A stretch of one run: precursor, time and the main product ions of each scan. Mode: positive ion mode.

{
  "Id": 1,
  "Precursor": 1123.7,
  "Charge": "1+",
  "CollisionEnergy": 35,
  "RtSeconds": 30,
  "peaks": [[863.4, 3], [994.6, 8], [1037.6, 4], [1065.6, 100], [1066.6, 4], [1095.6, 4], [1105.6, 26]]
}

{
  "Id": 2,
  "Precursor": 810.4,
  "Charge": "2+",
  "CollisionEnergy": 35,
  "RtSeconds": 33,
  "peaks": [[308.2, 3], [456.3, 2], [666.0, 17], [680.0, 56], [722.5, 14], [727.7, 6], [736.5, 100], [788.0, 18], [793.1, 9], [994.5, 5], [1065.5, 9], [1066.5, 2], [1164.5, 22], [1165.5, 7], [1221.5, 9], [1222.6, 3]]
}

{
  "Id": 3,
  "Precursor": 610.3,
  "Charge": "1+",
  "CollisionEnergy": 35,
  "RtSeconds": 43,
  "peaks": [[174.1, 3], [195.1, 16], [196.2, 4], [224.1, 2], [236.2, 7], [348.3, 2], [365.2, 11], [366.2, 8], [368.2, 9], [369.2, 7], [397.3, 68], [398.3, 62], [434.2, 2], [435.5, 3], [436.2, 15], [437.3, 8], [448.2, 100], [449.2, 84], [577.3, 12], [578.3, 22], [592.3, 4], [593.2, 4]]
}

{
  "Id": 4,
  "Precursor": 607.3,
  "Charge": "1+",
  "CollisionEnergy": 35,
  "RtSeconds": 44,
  "peaks": [[363.2, 9], [395.2, 100], [396.2, 8], [575.2, 3]]
}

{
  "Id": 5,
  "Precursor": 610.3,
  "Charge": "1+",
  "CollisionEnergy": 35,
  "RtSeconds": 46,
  "peaks": [[174.1, 3], [195.2, 16], [196.2, 5], [224.2, 3], [236.1, 6], [237.2, 3], [365.3, 11], [366.3, 11], [368.2, 9], [369.3, 9], [397.2, 67], [398.2, 76], [434.3, 3], [435.4, 5], [436.2, 12], [437.2, 10], [448.2, 99], [449.3, 100], [577.3, 10], [578.3, 26], [592.4, 4], [593.3, 4]]
}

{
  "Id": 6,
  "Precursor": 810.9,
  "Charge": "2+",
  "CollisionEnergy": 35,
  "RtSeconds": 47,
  "peaks": [[308.2, 3], [666.0, 15], [679.8, 27], [680.5, 27], [722.6, 14], [727.7, 6], [736.6, 100], [737.4, 13], [788.0, 17], [788.9, 4], [793.1, 7], [793.8, 4], [801.6, 6], [994.5, 4], [995.5, 3], [1065.5, 8], [1066.6, 3], [1164.5, 18], [1165.5, 10], [1166.5, 2], [1221.6, 8], [1222.7, 4]]
}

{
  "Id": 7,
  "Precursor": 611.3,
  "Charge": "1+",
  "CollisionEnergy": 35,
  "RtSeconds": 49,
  "peaks": [[195.1, 15], [196.1, 9], [236.1, 9], [237.3, 4], [365.2, 6], [366.3, 8], [367.3, 7], [368.3, 5], [369.2, 6], [370.2, 10], [397.3, 33], [398.3, 55], [399.3, 53], [437.2, 8], [438.3, 10], [448.4, 26], [449.2, 85], [450.3, 100], [578.6, 10], [579.2, 30], [593.4, 8], [594.4, 5]]
}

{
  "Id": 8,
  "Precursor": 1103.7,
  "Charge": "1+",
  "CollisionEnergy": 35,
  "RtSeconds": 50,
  "peaks": [[372.1, 6], [485.3, 10], [486.3, 9], [488.4, 11], [505.3, 5], [515.1, 7], [608.4, 7], [647.2, 9], [648.2, 22], [649.5, 8], [665.2, 19], [666.3, 100], [667.4, 73], [747.5, 11], [834.9, 8], [835.5, 8], [893.6, 5], [972.5, 7], [990.5, 18], [1045.4, 36], [1075.1, 11], [1085.7, 37]]
}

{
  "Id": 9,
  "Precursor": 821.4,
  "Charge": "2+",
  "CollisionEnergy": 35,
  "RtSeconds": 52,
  "peaks": [[478.3, 28], [648.5, 21], [668.5, 52], [677.1, 20], [682.5, 100], [691.2, 24], [701.9, 17], [725.1, 28], [733.4, 17], [738.8, 43], [799.1, 27], [804.5, 88], [812.4, 49], [813.1, 79], [962.4, 18], [1059.4, 19], [1133.5, 38], [1141.5, 22], [1169.5, 40], [1226.5, 61], [1227.6, 23], [1246.6, 43]]
}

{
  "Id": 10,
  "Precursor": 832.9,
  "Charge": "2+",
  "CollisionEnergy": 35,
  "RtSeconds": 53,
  "peaks": [[605.3, 98], [606.3, 21], [666.0, 15], [695.6, 27], [702.3, 21], [704.8, 13], [712.9, 79], [713.6, 78], [802.4, 24], [803.4, 17], [811.4, 28], [812.1, 70], [815.2, 59], [815.9, 38], [823.9, 100], [824.6, 72], [945.5, 18], [962.5, 14], [1042.5, 31], [1043.5, 19], [1059.4, 65], [1060.5, 36]]
}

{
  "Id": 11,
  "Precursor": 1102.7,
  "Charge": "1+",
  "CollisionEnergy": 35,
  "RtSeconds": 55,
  "peaks": [[485.3, 9], [486.4, 16], [487.4, 4], [504.2, 3], [505.3, 5], [514.4, 4], [515.3, 3], [536.4, 5], [599.6, 3], [607.3, 7], [608.1, 5], [647.5, 18], [648.4, 18], [665.3, 67], [666.2, 100], [745.3, 5], [892.5, 8], [893.4, 9], [971.5, 4], [989.5, 4], [1044.3, 28], [1084.5, 42]]
}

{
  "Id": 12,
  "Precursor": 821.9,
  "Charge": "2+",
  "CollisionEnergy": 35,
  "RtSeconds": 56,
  "peaks": [[478.1, 17], [648.4, 16], [668.5, 41], [669.4, 17], [677.1, 28], [682.5, 61], [691.0, 16], [702.3, 18], [725.1, 29], [738.9, 21], [739.6, 25], [799.1, 20], [804.4, 56], [805.3, 19], [812.7, 100], [813.5, 18], [1133.5, 29], [1169.4, 25], [1226.5, 37], [1227.5, 19], [1246.6, 30], [1247.7, 16]]
}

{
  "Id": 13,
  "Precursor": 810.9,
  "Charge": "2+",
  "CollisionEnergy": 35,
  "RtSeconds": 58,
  "peaks": [[308.3, 3], [666.0, 13], [679.8, 31], [680.5, 26], [722.7, 16], [727.9, 6], [736.6, 100], [737.5, 8], [787.9, 12], [788.5, 10], [792.8, 3], [793.6, 9], [801.5, 3], [994.4, 4], [1065.4, 8], [1066.6, 3], [1164.5, 18], [1165.6, 9], [1166.6, 2], [1221.5, 8], [1222.6, 4]]
}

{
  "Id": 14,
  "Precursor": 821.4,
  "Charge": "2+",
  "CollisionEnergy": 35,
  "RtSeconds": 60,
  "peaks": [[421.2, 16], [478.3, 25], [659.7, 16], [668.5, 66], [676.9, 16], [682.5, 89], [690.8, 20], [693.4, 19], [724.8, 18], [733.6, 35], [739.0, 50], [799.2, 39], [804.2, 50], [812.6, 100], [1133.5, 31], [1134.5, 23], [1169.5, 43], [1170.5, 23], [1226.5, 46], [1227.6, 26], [1246.5, 47], [1247.7, 23]]
}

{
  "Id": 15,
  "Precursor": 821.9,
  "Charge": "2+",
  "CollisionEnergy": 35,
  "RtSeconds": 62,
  "peaks": [[478.2, 26], [648.3, 24], [660.0, 22], [668.6, 60], [677.1, 28], [682.5, 95], [690.7, 21], [702.2, 23], [725.2, 31], [733.6, 30], [739.1, 47], [799.1, 24], [804.6, 75], [812.4, 45], [813.1, 100], [1133.5, 37], [1169.5, 37], [1170.5, 20], [1226.5, 50], [1227.6, 27], [1246.6, 38], [1247.7, 24]]
}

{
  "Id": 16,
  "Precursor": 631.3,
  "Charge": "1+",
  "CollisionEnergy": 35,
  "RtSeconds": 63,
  "peaks": [[333.2, 2], [335.2, 3], [365.2, 5], [387.3, 6], [419.2, 3], [567.2, 6], [599.3, 100]]
}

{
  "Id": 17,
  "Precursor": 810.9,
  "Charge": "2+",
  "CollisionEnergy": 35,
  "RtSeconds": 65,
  "peaks": [[665.9, 8], [666.5, 6], [679.9, 36], [680.5, 24], [722.4, 8], [723.1, 9], [727.4, 2], [728.1, 3], [736.6, 100], [737.5, 8], [788.1, 19], [792.9, 4], [793.6, 6], [801.7, 4], [994.5, 4], [995.4, 2], [1065.5, 9], [1066.5, 4], [1164.5, 16], [1165.5, 9], [1221.5, 7], [1222.6, 5]]
}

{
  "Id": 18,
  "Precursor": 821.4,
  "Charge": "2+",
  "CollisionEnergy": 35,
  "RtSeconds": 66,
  "peaks": [[478.3, 23], [583.4, 18], [648.5, 18], [659.7, 19], [668.3, 30], [668.9, 33], [682.5, 82], [690.8, 19], [725.0, 35], [733.6, 26], [738.8, 21], [799.1, 37], [804.2, 64], [812.7, 100], [962.5, 19], [1133.5, 32], [1169.5, 42], [1170.6, 20], [1226.5, 49], [1227.6, 18], [1246.6, 43], [1247.6, 19]]
}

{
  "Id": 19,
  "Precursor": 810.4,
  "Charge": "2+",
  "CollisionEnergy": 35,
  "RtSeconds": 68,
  "peaks": [[308.2, 3], [609.4, 2], [666.0, 18], [680.0, 57], [722.5, 16], [727.7, 7], [736.5, 100], [781.1, 2], [788.1, 16], [793.1, 8], [994.5, 3], [1065.5, 7], [1066.5, 3], [1164.5, 21], [1165.6, 10], [1221.6, 10], [1222.6, 4]]
}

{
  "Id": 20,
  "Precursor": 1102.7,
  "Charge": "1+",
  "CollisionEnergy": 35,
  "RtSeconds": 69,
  "peaks": [[339.2, 7], [485.3, 22], [486.3, 13], [487.4, 6], [505.5, 4], [607.3, 6], [608.3, 4], [647.3, 15], [648.4, 20], [665.3, 67], [666.4, 100], [745.3, 3], [746.5, 4], [891.4, 4], [892.5, 12], [893.4, 6], [971.5, 7], [989.6, 8], [1044.4, 24], [1058.6, 4], [1074.5, 4], [1084.6, 49]]
}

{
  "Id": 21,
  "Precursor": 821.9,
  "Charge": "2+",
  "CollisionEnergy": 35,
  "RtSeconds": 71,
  "peaks": [[478.3, 25], [668.5, 55], [677.2, 30], [682.3, 54], [683.1, 48], [691.2, 29], [702.0, 22], [725.1, 25], [733.6, 20], [738.9, 43], [804.1, 51], [805.1, 23], [812.7, 100], [813.4, 32], [1133.5, 30], [1134.6, 22], [1169.5, 39], [1170.7, 24], [1226.5, 37], [1227.6, 22], [1246.6, 35], [1247.6, 21]]
}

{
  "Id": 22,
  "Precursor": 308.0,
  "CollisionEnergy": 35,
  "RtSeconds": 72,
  "peaks": [[175.0, 9], [180.1, 2], [202.1, 26], [208.1, 8], [209.2, 10], [223.1, 2], [238.0, 3], [244.1, 100], [245.2, 13], [265.9, 53], [280.0, 98], [290.2, 3]]
}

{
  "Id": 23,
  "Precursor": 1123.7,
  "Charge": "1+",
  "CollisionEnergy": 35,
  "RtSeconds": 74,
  "peaks": [[863.4, 2], [994.6, 7], [1037.7, 4], [1065.6, 100], [1066.7, 4], [1095.7, 4], [1105.7, 26]]
}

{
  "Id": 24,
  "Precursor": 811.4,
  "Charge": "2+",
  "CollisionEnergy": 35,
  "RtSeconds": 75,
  "peaks": [[308.3, 3], [666.2, 12], [666.9, 3], [680.2, 49], [681.0, 15], [722.8, 12], [723.5, 6], [728.1, 7], [736.7, 100], [737.5, 32], [788.3, 16], [789.2, 7], [793.6, 9], [801.8, 5], [994.4, 3], [1065.5, 5], [1066.5, 6], [1164.5, 11], [1165.6, 15], [1166.5, 5], [1221.6, 4], [1222.6, 8]]
}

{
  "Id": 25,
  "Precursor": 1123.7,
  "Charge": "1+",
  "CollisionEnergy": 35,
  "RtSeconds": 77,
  "peaks": [[863.5, 3], [994.6, 8], [1037.6, 4], [1065.6, 100], [1066.6, 4], [1095.7, 4], [1105.6, 23]]
}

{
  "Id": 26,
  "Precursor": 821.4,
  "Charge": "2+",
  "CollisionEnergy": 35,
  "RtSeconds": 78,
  "peaks": [[396.3, 17], [478.3, 21], [648.3, 16], [668.5, 55], [677.1, 34], [682.5, 73], [691.0, 21], [702.2, 18], [725.1, 29], [733.7, 26], [739.0, 41], [799.1, 25], [804.2, 54], [805.0, 19], [812.7, 100], [813.5, 31], [1133.6, 27], [1169.5, 42], [1170.6, 21], [1226.5, 38], [1227.6, 25], [1246.6, 41]]
}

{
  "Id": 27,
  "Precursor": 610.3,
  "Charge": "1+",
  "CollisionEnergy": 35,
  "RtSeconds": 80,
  "peaks": [[174.1, 3], [195.1, 13], [196.2, 2], [224.2, 2], [236.2, 5], [365.2, 11], [366.2, 6], [368.1, 10], [369.2, 3], [397.3, 76], [398.3, 30], [434.2, 3], [436.1, 15], [437.3, 5], [448.2, 100], [449.2, 39], [577.3, 15], [578.3, 10], [592.2, 3], [593.3, 2]]
}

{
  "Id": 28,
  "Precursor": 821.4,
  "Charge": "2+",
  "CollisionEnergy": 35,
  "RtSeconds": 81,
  "peaks": [[396.2, 18], [478.2, 17], [648.4, 18], [668.4, 42], [669.0, 21], [677.0, 17], [682.2, 57], [682.9, 23], [690.9, 25], [725.2, 19], [733.6, 29], [739.1, 39], [747.5, 17], [799.2, 26], [804.2, 53], [812.7, 100], [1133.5, 36], [1169.5, 39], [1226.6, 43], [1227.5, 19], [1246.6, 33], [1247.6, 21]]
}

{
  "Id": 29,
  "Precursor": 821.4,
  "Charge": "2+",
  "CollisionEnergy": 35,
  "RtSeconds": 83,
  "peaks": [[478.3, 30], [668.6, 51], [677.1, 22], [682.5, 74], [725.2, 21], [733.4, 17], [734.1, 18], [739.1, 31], [799.2, 26], [804.3, 51], [805.0, 22], [812.7, 100], [813.6, 35], [962.4, 20], [1133.5, 24], [1134.5, 18], [1169.5, 33], [1170.5, 30], [1226.5, 36], [1227.5, 25], [1246.7, 32], [1247.7, 18]]
}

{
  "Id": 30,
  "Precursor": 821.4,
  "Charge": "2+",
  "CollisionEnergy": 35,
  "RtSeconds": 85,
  "peaks": [[396.3, 29], [478.3, 33], [668.3, 43], [668.9, 35], [677.1, 42], [682.6, 100], [691.1, 33], [702.1, 26], [725.1, 28], [733.6, 45], [739.1, 48], [799.1, 41], [803.9, 36], [804.7, 58], [812.4, 54], [813.0, 98], [1133.5, 47], [1169.5, 48], [1226.5, 56], [1227.6, 35], [1246.6, 57], [1247.6, 27]]
}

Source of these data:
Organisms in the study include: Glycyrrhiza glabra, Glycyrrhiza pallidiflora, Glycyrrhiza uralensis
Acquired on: LTQ-FT (Thermo Fisher Scientific)
Sample: isolate: KDRI2022_SE34_GG0001; tissue: leaf; organism: Glycyrrhiza glabra
Dataset: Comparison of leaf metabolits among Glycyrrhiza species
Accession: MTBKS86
